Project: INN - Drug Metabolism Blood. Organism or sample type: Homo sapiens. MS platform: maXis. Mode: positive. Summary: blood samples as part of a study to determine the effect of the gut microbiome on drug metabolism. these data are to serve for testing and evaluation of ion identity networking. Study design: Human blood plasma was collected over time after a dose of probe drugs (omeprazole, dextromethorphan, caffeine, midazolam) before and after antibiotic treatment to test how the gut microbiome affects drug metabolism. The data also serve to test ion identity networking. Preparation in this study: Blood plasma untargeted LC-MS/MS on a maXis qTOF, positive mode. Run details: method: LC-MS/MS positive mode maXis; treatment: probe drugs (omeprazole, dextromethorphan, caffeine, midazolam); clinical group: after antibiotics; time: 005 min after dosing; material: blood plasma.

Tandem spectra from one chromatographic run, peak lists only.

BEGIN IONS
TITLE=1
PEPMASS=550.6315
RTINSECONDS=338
196.8615 4
202.0867 7
226.9471 4
309.2098 8
363.2965 5
364.1623 11
371.0973 6
373.9996 6
382.3022 9
385.7592 7
421.2938 6
433.2189 5
453.8656 6
469.1397 5
484.8812 7
493.3146 5
503.4754 5
513.3940 6
541.4689 8
547.2434 5
548.0710 5
550.6279 100
END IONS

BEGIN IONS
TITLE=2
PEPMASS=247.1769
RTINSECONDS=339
124.0855 100
125.0883 16
146.9965 4
149.0847 6
165.1111 4
188.1132 3
194.1337 4
195.0331 3
204.0440 3
206.1384 6
212.1477 3
221.1509 11
221.9071 4
239.0564 4
END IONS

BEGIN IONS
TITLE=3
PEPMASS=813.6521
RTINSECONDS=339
184.0715 100
185.0755 8
END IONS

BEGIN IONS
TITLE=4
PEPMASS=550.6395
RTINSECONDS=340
171.1727 54
174.9543 48
175.9235 48
196.8597 52
231.9796 71
278.2706 69
283.2873 52
302.8047 50
366.1490 46
369.2670 81
420.9413 71
451.3111 46
453.8222 60
469.3094 60
471.3142 67
490.4303 46
510.2785 46
510.7664 100
510.8183 67
525.1945 50
531.4420 62
548.4346 52
END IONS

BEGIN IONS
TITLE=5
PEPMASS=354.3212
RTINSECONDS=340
75.0248 5
77.0060 10
95.0171 11
103.0569 4
113.0749 8
116.0542 5
121.0739 7
127.0914 10
143.0853 4
147.0820 9
196.2147 7
212.1937 4
252.2845 4
293.2609 5
295.2640 6
313.2954 19
314.2912 15
331.3019 100
332.3023 18
338.8893 5
349.3147 5
354.3192 38
END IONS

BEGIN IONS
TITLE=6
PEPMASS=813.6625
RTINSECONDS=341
184.0714 100
185.0762 5
810.6600 2
END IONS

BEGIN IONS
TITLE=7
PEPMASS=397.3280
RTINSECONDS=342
156.0466 8
184.0714 9
184.8877 7
185.0772 7
228.8819 5
242.8523 6
249.1030 8
250.9182 9
331.1819 7
340.3047 7
354.2810 8
372.9880 11
379.3176 17
380.3293 17
381.3079 6
394.3002 6
395.2033 8
397.3297 100
END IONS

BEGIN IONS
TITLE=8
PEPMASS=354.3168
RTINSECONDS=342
76.0311 7
77.0045 21
78.0051 9
101.0437 11
111.0613 13
113.0746 14
115.0349 8
117.0734 7
131.0876 15
137.0623 9
147.0867 11
149.0975 23
189.1133 8
267.2704 9
271.2521 8
313.2874 47
314.2982 9
331.2982 100
349.3049 8
350.3141 17
352.3631 9
354.3174 43
END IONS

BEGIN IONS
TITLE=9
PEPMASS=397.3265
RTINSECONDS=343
80.9491 4
132.1011 4
183.0939 6
184.0552 5
184.0761 16
185.0707 8
205.0179 7
211.0776 7
213.0370 6
256.1371 6
284.8203 7
335.1612 4
375.3273 6
397.3265 100
END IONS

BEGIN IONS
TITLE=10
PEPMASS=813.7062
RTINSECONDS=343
184.0716 100
185.0735 5
END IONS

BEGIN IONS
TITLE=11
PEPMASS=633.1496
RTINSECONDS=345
223.0594 2
224.0708 2
281.0528 1
283.0461 1
287.0046 1
288.0136 1
299.0818 1
355.0706 6
356.0685 3
357.0687 5
359.0254 1
371.1052 6
372.0976 4
373.0964 9
375.1003 2
431.0826 2
447.1159 2
449.1190 1
506.5108 1
630.2350 2
631.4978 1
633.1503 100
END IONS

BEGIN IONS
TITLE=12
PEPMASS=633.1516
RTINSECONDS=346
98.0330 4
225.0104 5
225.0527 5
229.0697 5
285.2294 4
300.0495 4
331.0985 19
332.1034 29
343.1045 8
344.1019 5
355.0781 7
357.0703 6
359.0742 4
360.2812 4
373.1065 8
447.1158 7
614.8956 4
629.5717 4
630.2266 13
631.1635 5
631.2524 6
633.1475 100
END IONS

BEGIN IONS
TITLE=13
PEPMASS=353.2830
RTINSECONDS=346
77.0021 9
97.0700 6
101.0408 4
123.1144 13
129.0679 8
146.1039 5
147.0786 9
154.0637 5
245.2276 5
295.2782 7
307.2620 8
313.2892 11
331.3049 50
332.3078 16
353.2810 100
END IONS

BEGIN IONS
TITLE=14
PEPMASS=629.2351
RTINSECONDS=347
160.9519 2
221.0764 2
286.1231 2
297.0941 2
300.1397 2
331.1012 100
332.1057 11
333.1072 4
343.0574 3
343.1012 25
343.2195 2
344.1019 6
345.1128 2
355.0738 4
371.0993 4
405.1937 2
455.3070 2
519.2825 2
625.6163 2
626.0118 2
627.2230 3
629.2374 50
END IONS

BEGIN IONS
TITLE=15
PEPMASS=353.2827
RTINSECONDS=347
111.1213 5
113.0773 8
117.0746 4
129.0733 8
149.0637 6
149.1017 6
195.1406 5
226.0978 9
230.1397 4
245.7359 5
303.2538 6
306.1337 6
313.2448 4
313.2908 9
331.3023 32
332.3068 11
333.3020 5
335.2935 5
349.3164 7
351.2045 5
351.3484 5
353.2775 100
END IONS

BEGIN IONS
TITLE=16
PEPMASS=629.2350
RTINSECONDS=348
115.0524 4
153.0035 3
171.0099 3
223.0605 2
244.8408 2
331.1036 100
332.1057 11
333.1104 4
335.2175 2
343.1003 22
344.1018 4
354.1877 2
355.0701 4
357.0724 2
396.1622 2
441.1390 2
446.1217 2
504.3175 2
570.3594 3
612.3390 3
627.2891 2
629.2347 54
END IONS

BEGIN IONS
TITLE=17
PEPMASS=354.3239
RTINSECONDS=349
75.0252 9
78.0027 10
83.0876 11
89.0416 9
99.0603 12
101.0415 9
103.0555 9
113.0800 9
113.1369 8
129.0684 12
131.0899 8
147.0778 16
165.0877 10
229.2031 9
231.2120 8
268.2394 9
295.2758 9
313.2917 16
331.3016 100
332.3007 21
349.2985 14
352.2467 10
END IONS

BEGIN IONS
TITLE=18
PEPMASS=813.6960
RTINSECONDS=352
184.0713 100
185.0713 6
810.6651 2
END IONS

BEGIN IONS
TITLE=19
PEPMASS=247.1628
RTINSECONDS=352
124.0870 100
125.0906 18
158.1119 7
206.1398 10
207.1355 10
212.1374 7
235.8799 4
247.1628 5
END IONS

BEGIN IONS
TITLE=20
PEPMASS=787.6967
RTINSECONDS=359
104.1049 2
184.0719 100
619.5090 3
660.4438 2
785.6602 2
END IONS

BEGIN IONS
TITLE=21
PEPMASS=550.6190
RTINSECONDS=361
89.0623 48
135.0047 69
136.0471 54
206.8919 51
208.8934 34
243.8488 48
244.8435 59
258.8063 49
266.7797 54
280.2587 100
281.8327 34
297.3304 38
298.3523 77
299.3501 41
303.0510 44
349.0999 59
366.8068 49
379.9840 51
437.1960 54
488.4505 54
511.1923 36
545.4814 62
END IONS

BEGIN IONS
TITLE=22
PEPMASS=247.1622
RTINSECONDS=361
80.9440 10
90.9762 15
124.0863 100
141.9805 10
148.0832 11
235.9054 9
END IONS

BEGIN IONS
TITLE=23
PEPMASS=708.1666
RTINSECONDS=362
206.8900 6
212.1090 4
224.0531 5
254.8225 7
336.2481 5
359.0307 4
373.1836 4
376.0091 4
419.7571 5
432.0883 4
432.8026 5
433.0889 5
469.6758 5
474.2195 5
538.6211 5
592.0616 5
628.9392 6
671.3477 4
697.7570 6
705.4133 5
705.4688 8
708.1667 100
END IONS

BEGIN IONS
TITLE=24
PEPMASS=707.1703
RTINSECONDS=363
98.9213 1
125.0584 2
206.8909 2
225.0459 3
247.0604 2
267.0100 2
282.0484 2
299.0688 3
301.0786 2
336.2592 2
355.0437 1
357.0706 8
358.0638 3
371.1028 2
426.3165 2
429.0954 2
446.1101 2
471.7172 2
525.9235 1
588.9993 2
690.4924 1
707.1695 100
END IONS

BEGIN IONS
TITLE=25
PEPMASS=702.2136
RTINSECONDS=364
149.0421 24
207.0285 12
223.0645 24
225.0415 19
281.0502 31
297.0789 18
299.0603 25
341.0125 18
355.0676 86
356.0648 22
357.0679 14
358.0729 10
359.0229 22
371.0997 100
372.0957 37
373.1036 13
429.0864 72
429.1234 13
445.1232 30
446.1196 17
447.1177 20
519.1338 12
END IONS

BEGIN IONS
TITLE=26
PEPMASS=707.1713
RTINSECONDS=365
90.9754 2
223.0620 4
225.0343 2
226.0461 2
227.0460 2
274.8290 2
285.0039 2
297.0786 3
302.0607 2
303.8263 2
355.0629 5
357.0635 2
357.8679 2
359.0244 2
373.0964 4
429.0815 2
432.0911 2
445.1132 2
447.7144 2
503.9934 2
537.3876 2
707.1695 100
END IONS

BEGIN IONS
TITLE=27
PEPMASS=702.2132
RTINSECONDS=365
149.0452 20
162.9032 17
223.0614 93
241.1051 18
266.9022 17
281.0491 24
285.0076 22
341.0225 24
342.8614 18
343.2044 19
344.7905 21
355.0689 90
356.0670 28
371.1013 100
372.1083 24
429.0929 39
430.0905 64
445.1223 33
559.5087 35
560.5132 23
630.1868 21
700.3960 21
END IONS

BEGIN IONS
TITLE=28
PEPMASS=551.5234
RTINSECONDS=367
82.9433 40
145.9169 72
173.1557 55
190.9050 67
191.8897 37
196.8658 37
198.8597 43
208.8896 46
282.2862 45
296.2570 76
297.2881 100
299.8380 42
314.2918 52
356.7339 45
432.6855 45
454.8896 91
525.5203 45
534.1057 52
535.4715 51
549.4151 46
549.4562 75
549.5662 42
END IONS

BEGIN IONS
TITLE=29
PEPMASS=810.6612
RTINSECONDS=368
124.9987 3
140.0353 2
154.9680 2
184.0720 100
190.9031 2
214.9782 3
251.1662 2
256.2210 2
388.9390 3
405.9770 2
427.8532 3
429.2948 2
446.8843 2
462.7219 2
480.7831 2
530.9761 2
626.5743 3
713.8674 3
750.5735 3
751.5724 2
752.5811 3
806.5632 2
END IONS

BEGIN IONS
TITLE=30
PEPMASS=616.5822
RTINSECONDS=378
80.9482 22
107.9637 23
176.0251 24
186.9576 31
187.9970 25
227.9295 23
281.7856 23
284.8158 22
290.9345 22
308.9399 21
329.9453 22
342.7856 25
393.9644 20
413.2745 30
433.9818 32
447.3880 40
455.9826 34
515.5090 25
540.0040 29
559.5206 25
613.2883 21
616.5768 100
END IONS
